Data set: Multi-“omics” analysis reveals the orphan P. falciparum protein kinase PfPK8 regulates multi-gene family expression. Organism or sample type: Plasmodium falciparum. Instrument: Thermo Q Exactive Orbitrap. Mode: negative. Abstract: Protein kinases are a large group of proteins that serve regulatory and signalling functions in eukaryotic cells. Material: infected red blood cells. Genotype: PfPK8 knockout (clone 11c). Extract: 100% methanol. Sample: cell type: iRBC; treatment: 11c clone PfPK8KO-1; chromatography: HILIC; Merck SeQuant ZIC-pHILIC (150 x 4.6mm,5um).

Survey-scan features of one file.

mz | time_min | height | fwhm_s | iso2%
267.146 | 8.12 | 1.8e5 | 42 | -
792.550 | 8.12 | 7.1e4 | 45 | -
401.183 | 8.13 | 1.2e5 | 37 | -
766.539 | 8.13 | 1.0e5 | 58 | -
144.976 | 8.13 | 6.4e4 | 55 | -
164.035 | 8.15 | 3.1e5 | 58 | -
702.511 | 8.15 | 6.6e4 | 39 | -
529.241 | 8.17 | 6.8e4 | 30 | -
277.120 | 8.18 | 1.1e5 | 38 | -
150.056 | 8.21 | 8.0e4 | 14 | -
597.387 | 8.23 | 8.5e4 | 38 | -
416.187 | 8.25 | 1.9e5 | 71 | -
112.994 | 8.25 | 1.7e5 | 12 | -
382.174 | 8.25 | 1.6e5 | 73 | -
160.949 | 8.25 | 6.7e4 | 54 | -
264.117 | 8.28 | 7.1e4 | 23 | -
144.067 | 8.31 | 1.8e5 | 74 | -
116.929 | 8.31 | 5.9e4 | 58 | -
260.104 | 8.33 | 7.9e4 | 38 | -
89.024 | 8.34 | 4.9e5 | 6 | -
116.960 | 8.36 | 1.1e5 | 63 | -
665.326 | 8.36 | 9.0e4 | 27 | -
112.975 | 8.37 | 1.1e5 | 4 | -
165.040 | 8.37 | 6.2e4 | 55 | -
237.060 | 8.37 | 5.4e4 | 8 | -
249.055 | 8.42 | 1.5e5 | 40 | -
301.140 | 8.42 | 9.1e4 | 31 | -
332.147 | 8.44 | 9.5e4 | 63 | -
400.253 | 8.44 | 5.7e4 | 38 | -
311.169 | 8.47 | 8.4e4 | 60 | -
100.986 | 8.49 | 1.8e5 | 70 | -
112.994 | 8.50 | 1.4e5 | 7 | -
300.136 | 8.54 | 4.9e5 | 41 | -
181.072 | 8.54 | 8.1e4 | 59 | -
213.125 | 8.55 | 2.1e5 | 50 | -
218.104 | 8.55 | 1.7e5 | 31 | -
125.036 | 8.55 | 1.1e5 | 11 | -
375.188 | 8.55 | 6.3e4 | 31 | -
495.177 | 8.57 | 6.2e4 | 10 | -
212.835 | 8.58 | 5.9e4 | 19 | -
112.993 | 8.62 | 2.0e5 | 4 | -
243.081 | 8.63 | 5.9e4 | 11 | -
215.129 | 8.68 | 6.4e4 | 34 | -
255.089 | 8.69 | 2.7e5 | 15 | -
134.865 | 8.69 | 5.4e4 | 9 | -
613.230 | 8.73 | 6.9e4 | 13 | -
130.051 | 8.74 | 2.3e5 | 34 | -
89.020 | 8.74 | 1.4e5 | 5 | -
131.091 | 8.74 | 9.5e4 | 245 | -
244.130 | 8.74 | 8.2e4 | 54 | -
186.056 | 8.74 | 5.8e4 | 8 | -
916.599 | 8.76 | 5.0e5 | 42 | 14
637.350 | 8.76 | 5.8e4 | 35 | -
275.047 | 8.78 | 1.8e5 | 40 | -
692.430 | 8.78 | 7.0e4 | 9 | -
654.286 | 8.79 | 9.5e4 | 25 | -
405.178 | 8.81 | 6.4e4 | 26 | -
702.511 | 8.81 | 6.4e4 | 11 | -
691.431 | 8.82 | 2.4e5 | 43 | -
385.173 | 8.82 | 8.9e4 | 8 | -
982.654 | 8.82 | 7.4e4 | 26 | -
735.271 | 8.84 | 2.4e5 | 53 | -
623.334 | 8.84 | 1.9e5 | 56 | -
448.180 | 8.86 | 1.9e5 | 59 | -
112.994 | 8.86 | 1.6e5 | 16 | -
607.350 | 8.86 | 8.4e4 | 34 | -
88.040 | 8.86 | 6.1e4 | 13 | -
237.045 | 8.87 | 1.6e5 | 7 | -
250.145 | 8.87 | 5.5e4 | 8 | -
101.736 | 8.87 | 5.4e4 | 31 | -
105.936 | 8.89 | 9.0e4 | 20 | -
580.249 | 8.89 | 5.9e4 | 16 | -
193.123 | 8.89 | 5.6e4 | 5 | -
120.067 | 8.89 | 5.5e4 | 8 | -
260.076 | 8.90 | 9.2e4 | 5 | -
89.033 | 8.90 | 8.3e4 | 3 | -
624.337 | 8.90 | 7.9e4 | 24 | -
261.069 | 8.90 | 5.7e4 | 7 | -
132.868 | 8.90 | 5.6e4 | 7 | -
237.051 | 8.92 | 2.5e5 | 14 | -
89.015 | 8.92 | 8.3e4 | 8 | -
513.146 | 8.94 | 2.2e5 | 53 | -
185.112 | 8.94 | 1.4e5 | 95 | -
103.015 | 8.94 | 8.3e4 | 67 | -
954.623 | 8.94 | 8.2e4 | 8 | -
103.999 | 8.94 | 6.3e4 | 10 | -
737.269 | 8.94 | 6.2e4 | 14 | -
579.246 | 8.95 | 1.8e5 | 24 | -
119.050 | 8.95 | 8.7e4 | 6 | -
98.967 | 8.95 | 7.7e4 | 7 | -
846.586 | 8.95 | 6.5e4 | 9 | -
221.155 | 8.95 | 6.1e4 | 10 | -
112.997 | 8.97 | 7.1e4 | 12 | -
239.061 | 8.97 | 6.7e4 | 9 | -
736.273 | 8.98 | 8.9e4 | 5 | -
267.067 | 8.98 | 6.4e4 | 12 | -
93.973 | 8.98 | 6.0e4 | 11 | -
341.146 | 9.00 | 2.7e5 | 29 | -
89.019 | 9.03 | 3.7e5 | 17 | -
89.032 | 9.03 | 2.1e5 | 4 | -
259.130 | 9.03 | 1.5e5 | 32 | -
499.170 | 9.03 | 9.9e4 | 24 | -
495.250 | 9.03 | 8.2e4 | 25 | -
89.030 | 9.05 | 5.3e5 | 11 | -
257.151 | 9.05 | 2.1e5 | 56 | -
112.994 | 9.05 | 1.8e5 | 8 | -
475.262 | 9.05 | 1.1e5 | 19 | -
516.331 | 9.05 | 9.1e4 | 8 | -
212.835 | 9.05 | 7.3e4 | 6 | -
359.125 | 9.05 | 6.0e4 | 19 | -
239.114 | 9.05 | 5.6e4 | 6 | -
238.120 | 9.06 | 1.5e5 | 10 | -
112.979 | 9.06 | 9.4e4 | 8 | -
89.015 | 9.08 | 1.5e5 | 6 | -
93.973 | 9.08 | 9.7e4 | 9 | -
237.052 | 9.09 | 4.1e5 | 6 | -
298.190 | 9.09 | 1.0e5 | 5 | -
852.492 | 9.09 | 8.9e4 | 10 | -
237.137 | 9.11 | 2.9e5 | 6 | -
237.151 | 9.13 | 8.2e4 | 11 | -
213.078 | 9.13 | 7.4e4 | 20 | -
675.390 | 9.16 | 3.0e5 | 12 | -
851.490 | 9.17 | 2.1e5 | 14 | -
112.977 | 9.17 | 1.8e5 | 5 | -
696.300 | 9.17 | 1.5e5 | 7 | -
173.093 | 9.17 | 1.5e5 | 22 | -
475.118 | 9.17 | 1.4e5 | 7 | -
200.173 | 9.17 | 7.4e4 | 7 | -
125.900 | 9.19 | 2.8e5 | 15 | -
160.062 | 9.19 | 9.1e4 | 17 | -
237.136 | 9.22 | 2.4e5 | 3 | -
93.973 | 9.22 | 1.0e5 | 8 | -
214.832 | 9.22 | 1.0e5 | 4 | -
237.187 | 9.22 | 9.5e4 | 7 | -
91.028 | 9.24 | 2.6e5 | 28 | -
786.532 | 9.24 | 9.5e4 | 6 | -
301.088 | 9.27 | 1.1e5 | 11 | -
328.045 | 9.28 | 1.4e5 | 15 | -
112.994 | 9.30 | 1.6e5 | 14 | -
499.170 | 9.30 | 5.8e4 | 9 | -
236.995 | 9.31 | 1.2e5 | 21 | -
253.131 | 9.31 | 9.6e4 | 21 | -
227.191 | 9.33 | 6.2e4 | 9 | -
237.045 | 9.35 | 3.7e5 | 6 | -
238.120 | 9.35 | 2.7e5 | 18 | -
89.019 | 9.36 | 4.6e5 | 7 | -
93.973 | 9.36 | 1.8e5 | 7 | -
93.973 | 9.41 | 1.8e5 | 7 | -
475.264 | 9.41 | 1.7e5 | 18 | -
112.979 | 9.41 | 1.1e5 | 7 | -
275.047 | 9.42 | 2.0e5 | 6 | -
280.079 | 9.42 | 6.3e4 | 13 | -
89.033 | 9.44 | 1.4e5 | 4 | -
217.083 | 9.46 | 3.4e5 | 24 | -
412.220 | 9.47 | 2.0e5 | 22 | -
87.045 | 9.47 | 5.5e4 | 8 | -
201.114 | 9.47 | 5.4e4 | 9 | -
233.154 | 9.49 | 1.6e5 | 10 | -
94.980 | 9.50 | 1.6e5 | 9 | -
185.082 | 9.50 | 5.4e4 | 12 | -
237.138 | 9.52 | 4.9e5 | 6 | -
244.129 | 9.54 | 1.4e5 | 6 | -
251.078 | 9.55 | 1.9e5 | 11 | -
214.145 | 9.55 | 6.0e4 | 9 | -
187.097 | 9.57 | 6.2e4 | 12 | -
134.047 | 9.58 | 7.6e4 | 10 | -
475.119 | 9.60 | 2.9e5 | 13 | -
455.182 | 9.60 | 2.4e5 | 27 | -
716.294 | 9.61 | 7.1e4 | 15 | -
103.999 | 9.61 | 7.0e4 | 9 | -
237.187 | 9.63 | 1.5e5 | 12 | -
152.019 | 9.63 | 7.2e4 | 20 | -
475.281 | 9.64 | 9.9e4 | 6 | -
239.062 | 9.66 | 1.8e5 | 14 | -
954.392 | 9.66 | 7.5e4 | 8 | -
93.973 | 9.69 | 2.2e5 | 18 | -
372.222 | 9.69 | 1.4e5 | 6 | -
237.138 | 9.72 | 3.3e5 | 10 | -
185.112 | 9.72 | 1.3e5 | 12 | -
106.981 | 9.72 | 7.0e4 | 36 | -
475.135 | 9.74 | 1.8e5 | 8 | -
1189.989 | 9.74 | 1.7e5 | 4 | -
479.188 | 9.74 | 1.6e5 | 10 | -
382.174 | 9.74 | 7.9e4 | 11 | -
317.126 | 9.75 | 1.9e5 | 17 | -
579.282 | 9.75 | 1.5e5 | 11 | -
213.161 | 9.77 | 1.4e5 | 14 | -
214.832 | 9.78 | 5.5e4 | 10 | -
371.219 | 9.80 | 5.6e5 | 51 | -
341.183 | 9.80 | 4.8e5 | 23 | -
159.067 | 9.80 | 7.5e4 | 44 | -
219.176 | 9.80 | 7.3e4 | 13 | -
243.062 | 9.81 | 1.4e5 | 9 | -
475.163 | 9.84 | 2.9e5 | 43 | -
475.264 | 9.84 | 2.6e5 | 10 | -
112.995 | 9.84 | 1.5e5 | 23 | -
91.022 | 9.84 | 8.0e4 | 17 | -
119.050 | 9.84 | 6.9e4 | 6 | -
201.114 | 9.84 | 6.3e4 | 8 | -
93.973 | 9.86 | 2.4e5 | 8 | -
